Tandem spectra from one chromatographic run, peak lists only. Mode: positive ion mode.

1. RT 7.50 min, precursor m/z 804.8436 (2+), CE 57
226.9514[100] 158.9641[69] 430.9141[39] 362.9258[29] 702.8688[18] 634.8783[17] 566.8865[16] 498.9010[14] 770.8458[11] 838.8378[7] 226.9257[4] 220.7012[3] 294.9385[3] 1402.3484[3] 895.5494[2] 170.3102[2]

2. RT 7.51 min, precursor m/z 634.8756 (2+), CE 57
90.9766[100] 226.9513[71] 158.9640[49] 362.9261[36] 430.9136[16] 294.9391[8]

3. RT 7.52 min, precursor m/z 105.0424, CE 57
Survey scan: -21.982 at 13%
91.0996[100] 54.1372[93] 98.3454[93] 94.7518[93] 54.7073[87]

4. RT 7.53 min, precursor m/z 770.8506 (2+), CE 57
158.9640[100] 430.9132[97] 226.9513[92] 362.9260[84] 498.9001[17] 294.9388[9] 566.8879[9] 634.8767[6] 702.8643[3] 770.8412[2] 107.7308[1] 362.9666[1] 838.8279[1]

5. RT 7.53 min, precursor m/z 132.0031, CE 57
86.0965[100] 104.9159[44] 50.1322[33] 52.8769[33]

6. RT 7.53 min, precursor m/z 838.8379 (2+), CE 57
430.9135[100] 158.9641[91] 226.9514[74] 362.9260[41] 498.9009[31] 566.8881[20] 634.8746[8] 702.8646[6] 294.9387[5] 770.8497[4] 838.8389[3] 226.9253[2] 906.8237[1] 219.1976[1] 426.2514[1]

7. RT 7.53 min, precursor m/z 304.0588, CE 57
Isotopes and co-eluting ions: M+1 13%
90.9766[100] 236.0706[10] 155.4731[6] 78.0609[6] 210.5477[5] 79.1232[5] 67.2891[5] 62.7612[5]

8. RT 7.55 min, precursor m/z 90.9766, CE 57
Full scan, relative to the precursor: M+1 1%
75.7869[100] 65.2910[93]

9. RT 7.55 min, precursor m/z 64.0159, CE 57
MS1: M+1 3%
57.8442[100] 57.3151[94]

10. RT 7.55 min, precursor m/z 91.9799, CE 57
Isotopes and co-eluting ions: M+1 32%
51.6858[100] 55.4423[85]

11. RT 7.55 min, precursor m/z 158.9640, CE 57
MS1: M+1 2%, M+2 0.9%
90.9767[100] 63.3646[1] 70.0171[1] 128.8633[1]

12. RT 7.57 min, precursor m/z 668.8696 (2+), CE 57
226.9516[100] 158.9642[62] 430.9138[45] 362.9262[30] 566.8912[15] 498.8998[15] 634.8717[8] 1270.3339[4] 702.8702[4] 294.9406[4] 1018.4030[3] 200.6283[3] 246.8379[3] 297.2977[3] 468.3127[3]

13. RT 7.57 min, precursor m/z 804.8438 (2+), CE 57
226.9514[100] 158.9641[57] 430.9141[39] 362.9268[30] 702.8635[20] 498.8997[18] 566.8876[16] 770.8508[14] 634.8747[13] 838.8344[6] 294.9390[5] 226.9254[4] 227.9531[3] 226.9779[3] 906.8257[3] 1259.2169[3] 1597.7880[3] 771.8478[2]

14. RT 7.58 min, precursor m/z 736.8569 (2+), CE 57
226.9514[100] 158.9642[73] 430.9147[38] 362.9275[33] 566.8901[19] 498.9055[15] 634.8754[12] 702.8615[12] 770.8471[9] 294.9403[6] 255.8809[4] 226.9255[4] 1262.4191[3] 1281.4376[3] 255.3169[3] 222.0209[3] 212.7345[3] 184.4551[3]

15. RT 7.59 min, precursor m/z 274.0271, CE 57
206.0400[100] 52.1050[3] 165.4368[2] 65.7140[2] 50.0983[2] 52.6920[2]

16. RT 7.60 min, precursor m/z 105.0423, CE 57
101.7430[100] 102.5630[90] 90.9574[82] 92.3712[77] 93.5785[74] 91.0796[73]

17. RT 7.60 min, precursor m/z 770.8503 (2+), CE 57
430.9132[100] 158.9640[96] 226.9513[95] 362.9260[94] 498.9013[19] 566.8872[10] 294.9391[9] 634.8759[6] 702.8648[5] 770.8410[2] 838.8336[1] 362.9675[1]

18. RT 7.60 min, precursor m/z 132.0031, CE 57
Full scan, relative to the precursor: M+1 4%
86.0970[100] 56.7685[32] 118.4329[31] 62.3595[30] 78.1630[28] 54.8013[26] 57.3910[24]

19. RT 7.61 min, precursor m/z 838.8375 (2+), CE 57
430.9132[100] 158.9639[75] 226.9512[63] 362.9260[40] 498.9009[29] 566.8874[18] 634.8739[7] 702.8622[6] 770.8499[5] 294.9381[5] 838.8284[3] 906.8288[1] 226.9136[1] 219.1974[1]

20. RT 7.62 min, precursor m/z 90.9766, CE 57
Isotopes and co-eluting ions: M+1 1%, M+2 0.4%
85.3352[100] 78.4901[92]

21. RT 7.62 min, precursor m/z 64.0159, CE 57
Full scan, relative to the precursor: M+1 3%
54.2928[100] 58.4102[89] 53.6394[88] 57.0964[85] 61.1097[85] 59.0263[85] 58.3972[84] 52.5334[82] 61.1199[80] 61.9959[77] 57.8958[76] 51.6238[72] 59.9212[69] 57.0097[67] 54.0968[67]

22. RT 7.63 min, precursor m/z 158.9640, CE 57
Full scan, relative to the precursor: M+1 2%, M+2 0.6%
90.9767[100] 53.7509[1] 93.5752[1] 83.9871[1] 112.2910[1]

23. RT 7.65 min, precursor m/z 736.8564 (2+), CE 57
226.9513[100] 158.9639[59] 430.9136[37] 362.9265[32] 498.8993[17] 566.8890[17] 634.8713[14] 702.8648[12] 294.9389[4] 1272.6227[4] 131.4331[3] 128.3758[3] 138.3485[3] 174.3674[3] 359.9592[3] 103.3259[3] 153.6809[3]

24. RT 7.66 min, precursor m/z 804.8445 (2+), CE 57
226.9513[100] 158.9640[62] 430.9125[29] 362.9269[20] 566.8875[17] 702.8591[17] 634.8747[15] 498.9043[12] 770.8504[10] 838.8297[5] 226.9256[5] 906.8187[3] 1255.2368[3] 294.9387[3] 844.3043[3] 270.1019[3] 392.4751[2] 406.8403[2]

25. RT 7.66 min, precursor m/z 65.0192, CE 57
59.3442[100] 50.2040[97] 51.9529[88] 61.9962[84] 52.9473[83] 59.1663[81] 55.9922[80] 51.5851[80] 54.1587[80] 56.5556[79] 61.2072[79] 59.1986[78] 57.7815[78] 53.3641[77] 53.1821[75] 56.8428[74] 50.2012[73] 53.6749[72]

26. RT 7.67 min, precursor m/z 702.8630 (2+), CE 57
158.9640[100] 226.9513[95] 362.9259[90] 430.9133[66] 294.9387[20] 498.9014[8] 566.8901[4] 634.8760[2] 302.6432[2] 1103.1293[1] 1195.3374[1] 702.8616[1] 322.4924[1]

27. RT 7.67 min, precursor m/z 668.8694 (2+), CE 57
226.9513[100] 158.9641[69] 430.9121[33] 362.9281[27] 498.8999[16] 566.8852[13] 634.8776[7] 294.9394[5] 128.6825[5] 816.9564[5] 860.6333[5] 865.2836[5] 143.3186[5] 721.4719[5] 230.1181[4] 197.2566[4] 137.3422[4]

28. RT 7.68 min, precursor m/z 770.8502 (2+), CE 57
158.9640[100] 430.9134[98] 226.9513[95] 362.9261[89] 498.9001[18] 566.8892[9] 294.9391[9] 634.8738[6] 702.8575[6] 770.8510[2] 838.8338[2] 362.8500[2] 844.7232[2] 107.7245[1] 313.6239[1] 456.8994[1] 161.3765[1] 128.6591[1]

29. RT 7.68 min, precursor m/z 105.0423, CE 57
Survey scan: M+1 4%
65.2150[100] 69.3507[94] 88.5928[85]

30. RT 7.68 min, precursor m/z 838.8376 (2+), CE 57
430.9135[100] 158.9640[77] 226.9514[72] 362.9264[42] 498.9011[31] 566.8883[20] 634.8757[8] 702.8647[7] 294.9389[5] 770.8521[5] 838.8315[4] 431.0099[1] 219.1902[1] 226.9781[1] 1557.4152[1] 430.9671[1] 326.7146[1] 484.7414[1]

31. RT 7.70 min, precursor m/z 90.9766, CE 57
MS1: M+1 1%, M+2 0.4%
54.1471[100] 83.9840[86] 53.3629[73]

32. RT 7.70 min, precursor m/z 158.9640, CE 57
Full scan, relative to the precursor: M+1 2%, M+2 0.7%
90.9767[100] 93.0367[1]

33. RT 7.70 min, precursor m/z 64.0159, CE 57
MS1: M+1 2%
61.2071[100] 55.1772[99] 54.5429[90] 60.5206[88] 61.6880[84] 60.6493[83] 53.9576[79] 53.6966[79] 55.3610[77] 54.4130[76] 53.0611[76] 55.2216[75] 51.4165[75] 52.8925[74] 50.0674[73] 62.2302[71]

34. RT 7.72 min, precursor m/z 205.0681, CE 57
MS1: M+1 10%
205.0683[100] 149.0232[8] 132.9706[3]

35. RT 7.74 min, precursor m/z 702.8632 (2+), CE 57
158.9640[100] 362.9261[99] 226.9513[98] 430.9136[71] 294.9391[20] 498.9010[9] 566.8881[4] 362.8835[2] 634.8766[2] 226.9297[2] 204.1253[1] 702.8582[1] 542.1802[1] 565.5760[1] 381.7122[1] 475.1202[1] 375.0639[1] 107.7241[1]

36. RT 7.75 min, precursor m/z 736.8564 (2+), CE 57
226.9514[100] 158.9640[54] 430.9128[46] 362.9265[32] 566.8870[19] 702.8614[12] 498.8996[12] 634.8736[11] 1367.0958[5] 294.9368[5] 1442.4524[5] 848.3284[4] 478.6720[4] 385.3959[4] 1141.6002[4] 626.2773[4]

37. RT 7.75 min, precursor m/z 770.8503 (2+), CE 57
430.9136[100] 226.9515[89] 158.9641[85] 362.9261[84] 498.9004[19] 294.9378[9] 566.8876[8] 634.8728[5] 702.8592[4] 770.8481[3] 107.7242[2] 809.9055[1] 838.8403[1] 1164.5023[1] 199.9001[1] 127.8355[1] 362.9677[1] 188.2189[1]

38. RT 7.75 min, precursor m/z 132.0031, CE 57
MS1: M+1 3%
86.0963[100] 104.9143[53] 68.7840[40] 73.4295[35]

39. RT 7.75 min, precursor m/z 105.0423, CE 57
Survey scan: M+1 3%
91.9517[100] 68.9642[92] 85.9802[86] 101.0194[80] 65.9105[79] 96.9853[79] 92.9333[74] 99.0139[74] 86.8819[73] 94.8959[72] 59.8888[72]

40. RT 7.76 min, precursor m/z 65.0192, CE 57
59.0284[100] 51.4594[96]

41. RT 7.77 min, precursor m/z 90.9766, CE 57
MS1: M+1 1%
75.9038[100] 60.9952[91] 60.9022[89] 83.0254[84] 52.0191[81] 58.0746[79] 62.9595[76] 71.0000[74] 69.0539[71]

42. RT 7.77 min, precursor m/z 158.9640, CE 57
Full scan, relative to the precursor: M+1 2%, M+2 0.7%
90.9766[100] 88.9170[1]

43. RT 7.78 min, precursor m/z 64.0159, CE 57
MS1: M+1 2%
57.3113[100] 62.0080[100]

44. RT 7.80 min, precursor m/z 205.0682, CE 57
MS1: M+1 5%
205.0682[100] 149.0231[2] 120.0807[2] 103.0535[1] 161.0724[1] 180.8866[1] 53.9913[1] 104.0403[1]

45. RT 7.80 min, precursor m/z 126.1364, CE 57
108.0114[100] 126.1360[71] 62.0886[64] 70.9559[54]

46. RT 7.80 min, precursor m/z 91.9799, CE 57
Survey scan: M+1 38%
74.2135[100] 68.2336[94] 66.0117[87]

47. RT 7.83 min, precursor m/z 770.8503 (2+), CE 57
430.9133[100] 226.9512[93] 362.9257[91] 158.9640[78] 498.9005[21] 294.9380[10] 566.8869[8] 702.8663[5] 634.8755[5] 770.8477[2] 226.9297[2] 838.8408[2] 362.8835[1] 175.2067[1] 603.8620[1] 643.4238[1] 225.0088[1] 389.5669[1]

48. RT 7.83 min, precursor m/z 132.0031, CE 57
86.0963[100] 86.0600[19] 118.0816[16]

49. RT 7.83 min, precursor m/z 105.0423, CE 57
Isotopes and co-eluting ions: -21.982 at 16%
98.1842[100] 98.7248[95] 52.8641[88]

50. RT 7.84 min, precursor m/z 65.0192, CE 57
50.3317[100] 50.1772[89]

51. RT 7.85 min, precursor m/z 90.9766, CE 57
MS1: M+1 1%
76.4422[100] 78.4020[99] 87.7310[98] 54.8048[94]

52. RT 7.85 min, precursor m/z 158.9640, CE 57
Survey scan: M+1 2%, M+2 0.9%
90.9767[100] 96.0525[2]

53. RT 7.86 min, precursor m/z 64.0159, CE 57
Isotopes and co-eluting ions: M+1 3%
60.3392[100]

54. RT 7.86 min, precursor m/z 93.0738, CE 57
52.0045[100] 53.5267[99] 71.4972[90] 57.0639[85]

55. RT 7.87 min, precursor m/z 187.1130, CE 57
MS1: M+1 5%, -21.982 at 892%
125.0209[100] 187.1126[40] 70.0652[36] 88.0218[8] 54.0558[3] 83.0559[3]

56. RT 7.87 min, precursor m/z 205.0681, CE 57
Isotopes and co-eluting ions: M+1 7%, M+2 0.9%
205.0683[100] 149.0232[1] 51.2654[1] 51.2677[1] 126.8940[1]

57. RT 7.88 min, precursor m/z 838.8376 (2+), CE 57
430.9133[100] 158.9640[82] 226.9513[69] 362.9260[41] 498.9012[27] 566.8879[17] 634.8746[8] 294.9393[5] 702.8617[5] 770.8488[3] 838.8315[2]

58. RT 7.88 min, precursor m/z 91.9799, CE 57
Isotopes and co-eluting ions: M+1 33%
55.8561[100] 51.0392[99] 78.8992[92]

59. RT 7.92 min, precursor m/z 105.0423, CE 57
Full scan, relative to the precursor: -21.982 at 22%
88.0476[100] 83.9908[85] 100.7343[72] 90.5603[68] 86.1740[63] 57.5315[63] 70.2493[61] 63.4254[61] 86.6681[60] 55.1959[60]

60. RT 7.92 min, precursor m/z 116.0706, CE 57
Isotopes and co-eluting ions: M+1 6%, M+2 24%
70.0652[100] 116.0706[18]

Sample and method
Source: Homo sapiens
Instrument: Thermo Q Exactive HF hybrid Orbitrap
Time: 4 days
Material: A549 cells
Strain: A549
Treatment: mock infection (DMEM only)
Run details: genotype: Human
Study: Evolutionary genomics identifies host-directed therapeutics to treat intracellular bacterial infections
